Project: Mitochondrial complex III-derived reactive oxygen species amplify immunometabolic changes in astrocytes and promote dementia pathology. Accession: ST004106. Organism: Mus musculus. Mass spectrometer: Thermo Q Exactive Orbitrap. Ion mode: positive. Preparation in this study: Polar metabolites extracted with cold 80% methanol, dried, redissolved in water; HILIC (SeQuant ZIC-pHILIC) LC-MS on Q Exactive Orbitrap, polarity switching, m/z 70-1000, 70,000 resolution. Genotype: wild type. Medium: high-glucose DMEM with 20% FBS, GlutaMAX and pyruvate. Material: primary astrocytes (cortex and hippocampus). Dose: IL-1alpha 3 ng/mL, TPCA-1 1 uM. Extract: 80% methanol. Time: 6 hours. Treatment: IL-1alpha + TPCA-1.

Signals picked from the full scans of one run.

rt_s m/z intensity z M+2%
535 530.083 6.5e4 - -
535 426.150 5.5e4 - -
535 685.132 5.3e4 - -
535 407.106 5.3e4 - -
535 405.072 5.3e4 - -
535 483.093 4.8e4 - -
535 214.056 4.1e4 - -
536 207.206 3.7e5 - -
536 148.114 3.5e5 - -
536 587.169 2.3e5 1 43
536 647.177 2.3e5 1 -
536 264.071 2.3e5 1 -
536 182.089 2.2e5 - -
536 286.053 1.6e5 1 14
536 164.067 1.4e5 - -
536 649.154 1.1e5 - -
536 394.592 8.1e4 - -
536 530.102 6.4e4 - -
536 504.071 5.7e4 - -
536 577.179 5.3e4 2 -
536 182.067 3.8e4 - -
537 147.044 4.3e5 1 -
537 94.045 1.4e5 - -
537 126.021 1.2e5 - -
537 395.599 1.2e5 1 -
537 486.138 1.1e5 2 -
537 528.104 9.0e4 - -
537 309.059 7.7e4 - -
537 507.130 7.1e4 - -
537 121.065 6.9e4 - -
537 116.143 5.3e4 - -
537 107.049 5.2e4 - -
537 293.071 4.3e4 - -
538 261.144 4.2e5 1 -
538 227.069 2.6e5 - -
538 327.079 2.3e5 - -
538 223.107 2.2e5 - -
538 118.065 1.9e5 - -
538 564.176 1.4e5 - -
538 445.146 1.3e5 1 -
538 482.090 1.1e5 - -
538 307.095 1.1e5 - -
538 114.558 6.0e4 - -
538 350.092 5.9e4 - -
538 89.060 5.7e4 - -
538 485.635 5.6e4 - -
538 588.664 4.6e4 - -
538 266.108 4.2e4 - -
538 293.576 4.1e4 - -
538 443.124 4.0e4 - -
538 278.035 4.0e4 - -
539 226.045 2.6e5 - -
539 306.100 1.7e5 - -
539 526.125 1.4e5 1 40
539 260.073 1.3e5 - -
539 183.078 1.3e5 - -
539 768.229 1.2e5 1 -
539 548.107 1.2e5 - -
539 444.134 1.2e5 - -
539 308.063 1.1e5 - -
539 383.103 9.3e4 - -
539 206.102 9.2e4 - -
539 467.118 6.7e4 - -
539 650.157 5.4e4 - -
539 791.218 5.4e4 - -
539 329.077 4.4e4 - -
539 323.081 3.8e4 - -
539 127.039 3.5e4 - -
539 850.216 3.4e4 - -
539 354.102 3.4e4 - -
541 105.104 4.2e5 - -
541 217.154 3.6e5 1 -
541 224.087 2.1e5 - -
541 173.092 2.0e5 - -
541 266.120 1.4e5 - -
541 388.057 1.1e5 - -
541 186.043 9.0e4 - -
541 465.093 5.9e4 - -
541 104.136 5.0e4 - -
541 651.155 5.0e4 - -
541 529.104 4.3e4 - -
541 152.082 3.4e4 - -
541 413.082 3.4e4 - -
542 226.072 2.1e5 - -
542 142.035 1.6e5 - -
542 250.050 1.4e5 - -
542 164.070 7.4e4 - -
542 484.114 6.8e4 1 -
542 391.101 6.7e4 - -
542 156.102 5.7e4 - -
542 306.084 5.1e4 - -
542 325.132 5.0e4 - -
542 307.025 4.6e4 - -
542 104.129 3.7e4 - -
542 243.032 3.5e4 - -
542 373.321 3.4e4 - -
543 144.048 3.4e5 - -
543 267.127 1.1e5 - -
543 222.054 9.3e4 - -
543 166.048 9.2e4 - -
543 150.058 8.2e4 - -
543 390.036 6.7e4 - -
543 277.089 5.5e4 - -
543 810.598 4.2e4 - -
543 295.128 4.0e4 - -
543 153.066 4.0e4 - -
544 244.094 8.6e4 - -
544 218.027 5.3e4 - -
544 342.043 5.1e4 - -
544 389.058 4.5e4 - -
544 326.056 3.9e4 - -
544 219.026 3.6e4 - -
544 310.042 3.6e4 - -
544 367.033 3.6e4 - -
546 177.087 1.0e5 - -
546 236.037 7.2e4 - -
546 267.049 5.9e4 - -
546 187.036 4.8e4 - -
546 385.043 4.7e4 - -
546 428.054 4.7e4 - -
546 227.075 3.8e4 - -
547 165.058 7.5e4 - -
547 244.129 7.3e4 - -
547 161.092 6.7e4 - -
547 118.081 4.3e4 - -
547 449.036 3.4e4 - -
548 167.055 1.5e5 - -
548 158.096 5.4e4 - -
549 361.083 1.4e5 1 16
549 151.096 5.7e4 - -
549 152.037 4.8e4 - -
551 357.212 9.1e4 - -
551 311.020 8.6e4 - -
551 350.018 5.6e4 - -
551 171.089 4.9e4 - -
551 389.015 3.9e4 - -
551 383.065 3.5e4 - -
552 157.061 1.5e5 - -
552 225.038 6.2e4 - -
553 306.028 8.4e4 - -
553 118.082 7.8e4 - -
553 348.038 7.5e4 - -
553 267.030 5.9e4 - -
553 386.129 3.6e4 - -
554 176.139 4.1e5 1 -
554 227.087 6.6e4 - -
554 249.069 5.3e4 - -
554 199.041 4.9e4 - -
556 282.068 2.7e5 1 15
556 132.065 1.8e5 - -
556 203.102 6.3e4 - -
556 345.026 5.6e4 - -
556 224.112 5.4e4 - -
556 119.083 5.0e4 - -
556 100.112 4.2e4 - -
557 197.089 2.0e5 - -
557 147.076 1.6e5 - -
557 247.078 6.0e4 - -
557 194.048 5.5e4 - -
557 87.044 4.5e4 - -
557 379.155 3.5e4 - -
557 313.000 3.4e4 - -
558 210.100 1.8e5 - -
558 385.081 1.5e5 1 16
558 262.077 3.8e4 - -
558 149.071 3.7e4 - -
559 165.113 6.9e4 - -
559 165.058 6.4e4 - -
559 241.041 4.6e4 - -
559 121.068 3.8e4 - -
559 284.135 3.7e4 - -
559 327.038 3.7e4 - -
561 363.099 3.2e5 1 14
561 304.050 9.1e4 - -
561 369.049 7.0e4 - -
561 263.023 6.8e4 - -
561 221.042 6.0e4 - -
561 409.103 4.4e4 - -
561 169.133 4.0e4 - -
562 387.134 2.6e5 1 11
562 309.041 1.9e5 - -
562 240.095 1.5e5 - -
562 203.015 1.2e5 - -
562 429.069 6.5e4 1 -
562 471.104 5.8e4 1 31
562 325.014 5.6e4 - -
562 409.116 5.1e4 - -
562 351.026 4.7e4 - -
562 349.047 4.6e4 - -
562 328.072 4.5e4 - -
562 117.066 4.3e4 - -
562 493.073 3.9e4 1 -
562 469.124 3.5e4 - -
563 127.050 2.5e5 - -
563 303.032 7.8e4 - -
563 165.043 5.4e4 - -
563 384.149 4.3e4 - -
564 155.081 4.3e4 - -
564 347.067 4.1e4 - -
564 330.051 3.9e4 - -
566 385.128 1.1e5 - -
566 369.061 8.5e4 - -
566 112.075 4.6e4 - -
566 189.087 4.0e4 - -
567 457.111 9.2e4 1 -
568 329.006 9.7e4 1 -
568 262.977 4.0e4 - -
570 247.003 3.2e5 1 14
570 128.953 1.3e5 - -
570 243.983 4.6e4 - -
570 263.028 3.9e4 - -
571 103.086 2.5e5 - -
571 243.108 4.5e4 - -
572 276.144 1.2e5 - -
572 159.076 6.3e4 - -
572 204.123 4.7e4 - -
572 107.967 3.8e4 - -
572 140.082 3.5e4 - -
573 165.001 5.2e4 - -
573 183.043 5.1e4 - -
573 307.012 3.8e4 - -
573 149.027 3.5e4 - -
575 247.140 3.6e5 1 -
575 225.021 1.8e5 1 15
575 427.054 8.0e4 1 25
575 367.033 5.7e4 - -
575 260.171 4.5e4 - -
575 328.036 4.2e4 - -
575 786.162 3.9e4 - -
575 246.181 3.6e4 - -
575 407.051 3.4e4 - -
576 233.063 2.8e5 1 -
576 154.044 1.9e5 - -
576 326.056 8.5e4 1 -
576 116.107 8.3e4 - -
576 158.165 8.0e4 - -
576 390.036 7.7e4 - -
576 322.999 7.5e4 - -
576 142.948 6.0e4 - -
576 202.068 4.4e4 - -
576 393.117 4.0e4 - -
576 368.085 3.9e4 - -
577 323.082 2.1e5 - -
577 188.035 2.0e5 - -
577 273.107 1.5e5 - -
577 301.016 1.3e5 - -
577 244.066 1.3e5 - -
577 198.089 1.2e5 - -
577 388.057 1.2e5 1 27
577 342.043 1.0e5 - -
577 266.035 1.0e5 1 31
577 304.056 9.0e4 2 -
577 261.121 6.8e4 - -
577 174.087 6.5e4 - -
577 386.077 6.1e4 - -
577 118.082 5.4e4 - -
577 143.018 5.4e4 - -
577 305.055 4.3e4 - -
577 345.051 4.0e4 - -
577 450.057 4.0e4 - -
577 421.076 3.7e4 - -
578 280.043 1.5e5 - -
578 481.079 1.3e5 - -
578 443.124 1.3e5 1 -
578 282.040 6.9e4 - -
578 405.072 6.1e4 - -
578 465.093 4.0e4 - -
580 307.025 3.0e5 - -
580 383.102 2.9e5 1 -
580 406.131 2.8e5 1 -
580 190.107 2.2e5 - -
580 212.568 1.7e5 - -
580 282.086 1.7e5 2 -
580 407.075 1.5e5 - -
580 383.115 1.4e5 - -
580 223.553 1.3e5 2 -
580 162.076 1.3e5 - -
580 342.059 1.2e5 2 -
580 219.026 1.0e5 - -
580 419.079 7.5e4 - -
580 233.082 7.5e4 - -
580 214.091 4.0e4 - -
580 101.060 3.8e4 - -
580 195.122 3.8e4 - -
581 304.087 4.1e5 1 20
581 250.050 3.2e5 - -
581 390.104 3.0e5 - -
581 175.119 2.7e5 - -
581 350.101 2.5e5 - -
581 335.094 2.2e5 - -
581 180.086 2.1e5 - -
581 216.066 1.3e5 - -
581 294.070 1.2e5 - -
581 290.547 8.4e4 - -
581 393.297 7.3e4 - -
581 134.117 6.3e4 - -
581 542.132 6.3e4 - -
581 90.091 5.9e4 - -
581 166.107 5.9e4 - -
581 344.133 5.8e4 - -
581 231.145 5.7e4 - -
581 316.055 5.3e4 - -
581 386.145 5.0e4 - -
581 553.389 4.8e4 - -
581 392.192 4.5e4 - -
581 131.081 4.1e4 - -
581 185.092 3.9e4 - -
582 276.191 4.0e5 1 -
582 331.590 3.2e5 2 -
582 262.072 3.2e5 2 -
582 241.559 2.6e5 - -
582 231.573 2.3e5 - -
582 329.067 2.2e5 2 -
582 467.144 1.8e5 - -
582 648.204 1.7e5 - -
582 343.075 1.7e5 - -
582 496.118 1.4e5 - -
582 147.112 1.3e5 - -
582 342.575 1.1e5 - -
582 242.557 1.1e5 - -
582 202.051 1.0e5 - -
582 170.062 9.5e4 - -
582 222.565 9.5e4 - -
582 354.128 9.4e4 - -
582 241.129 8.9e4 - -
582 332.145 8.9e4 - -
582 338.050 8.4e4 - -
582 558.118 7.9e4 - -
582 391.563 7.3e4 - -
582 204.086 5.6e4 - -
582 138.055 5.6e4 - -
582 186.034 5.5e4 - -
582 248.169 4.9e4 - -
582 164.143 4.8e4 - -
582 172.116 4.5e4 - -
583 181.569 3.3e5 2 -
583 370.110 2.3e5 2 -
583 251.088 2.1e5 - -
583 300.592 2.1e5 - -
583 213.098 2.1e5 - -
583 219.133 2.0e5 - -
583 286.139 1.8e5 - -
583 264.118 1.4e5 - -
583 242.060 1.4e5 - -
583 205.118 1.1e5 - -
583 521.165 9.5e4 - -
583 725.237 8.5e4 - -
583 445.161 8.5e4 - -
583 237.196 6.4e4 - -
584 491.179 4.2e5 - -
584 426.625 4.1e5 2 -
584 440.134 3.9e5 2 -
584 568.684 3.8e5 2 -
584 146.165 3.6e5 - -
584 600.177 3.4e5 - -
584 203.139 3.1e5 - -
584 281.078 2.9e5 2 -
584 70.021 2.5e5 - -
584 573.158 2.2e5 - -
584 270.594 1.9e5 - -
584 832.258 1.9e5 - -
584 280.745 1.7e5 - -
584 378.055 1.4e5 - -
584 299.066 1.2e5 - -
584 277.083 1.2e5 - -
584 502.660 1.1e5 - -
584 460.141 1.1e5 - -
584 147.022 9.8e4 - -
584 595.152 8.8e4 - -
586 358.456 4.0e5 3 -
586 620.221 3.9e5 2 -
586 597.202 3.5e5 1 -
586 503.189 3.1e5 2 -
586 457.624 2.7e5 2 -
586 427.623 1.9e5 2 -
586 374.638 1.9e5 - -
586 71.072 1.5e5 - -
586 632.241 1.5e5 - -
586 280.412 1.4e5 - -
586 221.569 6.3e4 - -
586 622.171 5.1e4 - -
587 830.259 2.7e5 - -
587 520.162 2.3e5 - -
587 697.235 2.3e5 2 -
587 857.278 2.0e5 - -
587 575.155 1.3e5 - -
587 283.109 1.2e5 - -
587 258.063 7.7e4 - -
588 555.175 3.9e5 2 -
588 474.165 3.7e5 - -
588 247.166 3.6e5 - -
588 342.097 2.5e5 - -
588 684.726 2.1e5 - -
588 540.203 1.8e5 - -
589 362.082 4.0e5 - -
589 486.220 3.7e5 - -
589 714.725 2.9e5 2 -
589 683.727 2.8e5 2 -
589 72.747 2.3e5 - -
589 86.060 2.2e5 - -
